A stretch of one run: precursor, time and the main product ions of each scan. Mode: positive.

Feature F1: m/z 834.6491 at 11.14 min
831.6431 1
832.6309 1
832.7137 1
834.6479 100

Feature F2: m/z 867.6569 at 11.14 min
357.2057 1
547.4116 1
565.4637 1
585.3918 1
591.2578 2
593.2730 2
766.5319 2
767.5531 1
796.5302 6
797.5293 2
864.6252 1
864.7377 2
865.6270 4
867.6604 100

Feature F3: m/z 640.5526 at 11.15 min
84.9932 14
95.0534 3
99.0115 4
144.0770 5
177.1422 7
195.1542 7
285.2638 4
295.1804 6
297.1940 20
298.1973 4
310.2993 5
327.3262 4
638.5350 31
640.5520 100

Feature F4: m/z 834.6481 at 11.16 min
496.3284 1
831.6099 1
832.6389 1
834.6483 100

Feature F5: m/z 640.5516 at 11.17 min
84.9936 9
95.0521 2
99.0126 3
144.0757 4
177.1416 6
195.1516 5
267.2547 3
295.1769 3
297.1923 22
298.1954 6
310.3010 4
637.5049 2
638.5367 25
640.5508 100

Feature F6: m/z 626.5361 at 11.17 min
84.9936 9
99.0112 17
100.0165 2
144.0767 2
191.1559 2
209.1690 3
239.2183 2
311.2093 9
312.2136 2
339.2445 2
356.3433 3
623.0325 5
624.5168 4
626.5358 100

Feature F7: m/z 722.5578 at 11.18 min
86.0609 2
104.0748 18
132.0747 7
133.0774 1
178.0837 3
184.0530 1
319.1777 2
466.3123 2
495.2565 2
685.4342 14
686.4421 4
719.5689 2
720.5886 2
722.5602 100

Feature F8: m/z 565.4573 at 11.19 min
107.0547 2
121.0741 3
135.0907 2
149.1086 3
159.0951 1
161.1089 2
264.2547 1
282.2663 1
297.2690 1
307.1956 3
309.2043 4
335.2437 2
563.4548 6
565.4565 100

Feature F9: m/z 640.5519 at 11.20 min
84.9940 12
97.0679 3
109.0696 3
121.0713 3
144.0757 4
177.1421 5
195.1549 6
285.2612 3
295.1766 6
297.1925 21
298.1978 2
637.5126 3
638.5330 29
640.5521 100

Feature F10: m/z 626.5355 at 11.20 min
84.9926 6
99.0108 23
135.0928 2
209.1709 2
239.2170 2
257.2340 3
311.2098 17
563.4580 2
565.4623 8
566.4592 4
623.0323 11
624.0430 2
624.5223 3
626.5369 100

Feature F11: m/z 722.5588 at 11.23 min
104.0749 20
132.0736 7
178.0852 1
319.1770 2
466.3104 1
467.3120 1
467.3376 1
566.4609 2
589.4771 2
685.4337 8
686.4421 3
719.5616 3
720.6028 2
722.5588 100

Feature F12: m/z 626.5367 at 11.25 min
84.9931 12
99.0116 16
144.0770 2
209.1667 4
311.2086 16
312.2169 3
370.2901 3
565.4565 12
566.4624 4
568.4695 3
623.0294 10
624.0343 2
624.5216 2
626.5353 100

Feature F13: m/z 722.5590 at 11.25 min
104.0754 20
105.0779 1
132.0740 13
133.0765 1
184.0525 1
291.1825 1
383.3568 1
472.3613 1
685.4374 7
686.4432 2
719.5429 1
719.5898 1
720.5546 1
722.5591 100

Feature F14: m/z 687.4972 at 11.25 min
161.1064 3
163.1261 2
258.1904 7
279.1057 92
280.1096 18
317.1591 2
383.3590 2
684.5421 5
684.5977 6
685.4376 55
685.5260 4
685.5508 4
685.6102 3
687.4970 100

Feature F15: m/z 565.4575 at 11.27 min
95.0520 1
107.0540 1
121.0728 1
123.0876 1
133.0746 1
147.0894 1
149.1075 1
252.2524 1
264.2529 13
265.2592 2
282.2665 2
309.2076 3
310.2093 1
565.4573 100

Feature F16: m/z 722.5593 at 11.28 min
104.0751 18
105.0779 2
132.0744 11
133.0747 2
178.0861 4
319.1729 1
466.3135 1
472.3607 1
495.2696 2
685.4402 4
686.4295 2
719.5579 2
720.5799 2
722.5596 100

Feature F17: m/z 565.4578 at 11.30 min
93.0354 2
107.0538 2
121.0714 1
133.0738 1
135.0894 1
147.0927 1
149.1070 2
159.0900 1
252.2525 2
264.2537 23
265.2570 4
282.2654 5
309.2065 4
565.4578 100

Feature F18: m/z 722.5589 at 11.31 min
104.0752 17
132.0738 12
178.0853 2
319.1750 2
383.3624 1
466.3088 2
472.3624 1
588.5328 5
589.5361 1
685.4399 5
686.4512 2
719.5800 3
720.5893 2
722.5601 100

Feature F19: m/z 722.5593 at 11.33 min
104.0754 23
132.0746 10
178.0853 3
319.1805 5
356.3793 1
466.3111 3
565.4648 2
589.5374 2
685.4359 7
686.4405 2
719.6104 2
720.5578 2
720.6173 2
722.5596 100

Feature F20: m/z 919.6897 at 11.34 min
565.2064 2
583.2065 2
621.2634 2
625.2212 14
626.2263 5
627.2151 3
642.2228 2
643.2335 17
644.2312 5
645.2271 3
916.7350 2
917.5936 4
917.6528 9
919.6909 100

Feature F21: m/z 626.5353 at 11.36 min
84.9931 10
99.0112 32
100.0142 3
135.0908 2
239.2143 2
311.2099 8
371.2845 2
565.4562 2
606.6189 2
623.0297 8
623.5244 2
624.0333 3
624.5115 5
626.5349 100

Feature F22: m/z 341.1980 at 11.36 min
149.0676 9
205.9870 6
339.1826 17
339.3242 5
341.1978 100

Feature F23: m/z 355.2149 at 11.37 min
197.0577 10
297.1718 6
353.1643 15
353.3475 7
355.2140 100

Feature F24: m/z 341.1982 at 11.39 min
97.0324 4
323.1288 5
339.1786 15
341.1972 100

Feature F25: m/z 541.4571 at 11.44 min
256.2472 3
264.2545 2
282.2773 1
283.2681 3
284.2758 2
300.3112 2
301.3123 1
311.2833 1
397.1901 1
538.5256 1
538.6245 1
541.4574 100

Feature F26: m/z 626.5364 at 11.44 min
84.9932 7
99.0109 28
209.1687 3
239.2189 2
257.2314 3
271.2472 2
311.2120 9
370.2856 4
567.4600 3
623.0332 8
623.5073 5
624.0322 5
624.5305 4
626.5367 100

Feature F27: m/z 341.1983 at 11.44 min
299.1564 5
338.9533 5
339.1848 24
341.1987 100

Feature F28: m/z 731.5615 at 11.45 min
135.0906 2
147.0904 3
161.1086 2
196.0725 4
349.1891 86
350.1930 20
351.1935 3
383.3540 4
428.3680 10
429.3739 3
603.4533 3
728.5920 6
729.5780 7
731.5617 100

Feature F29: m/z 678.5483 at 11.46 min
331.2516 3
358.2994 15
359.3020 3
422.3010 52
423.3032 13
424.2995 3
541.4591 3
614.5489 24
615.5501 13
675.5275 3
675.5966 3
676.5438 3
676.5803 3
678.5469 100

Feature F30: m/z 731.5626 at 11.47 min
196.0728 2
349.1888 82
350.1907 18
351.1922 3
383.3561 3
384.3639 2
428.3656 7
429.3716 3
626.5507 3
728.5947 3
729.5945 6
731.5621 100

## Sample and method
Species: Sarcophyton glaucum
MS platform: maXis
Method: C18 reverse phase, ESI positive, maXis
Genotype: clade D
Extract: dichloromethane-methanol (1:1)
Latitude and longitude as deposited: 7.21 N, 134.38 E
Material: soft coral tissue, dried
Dataset: Sarcophyton coral samples from Palau
Repository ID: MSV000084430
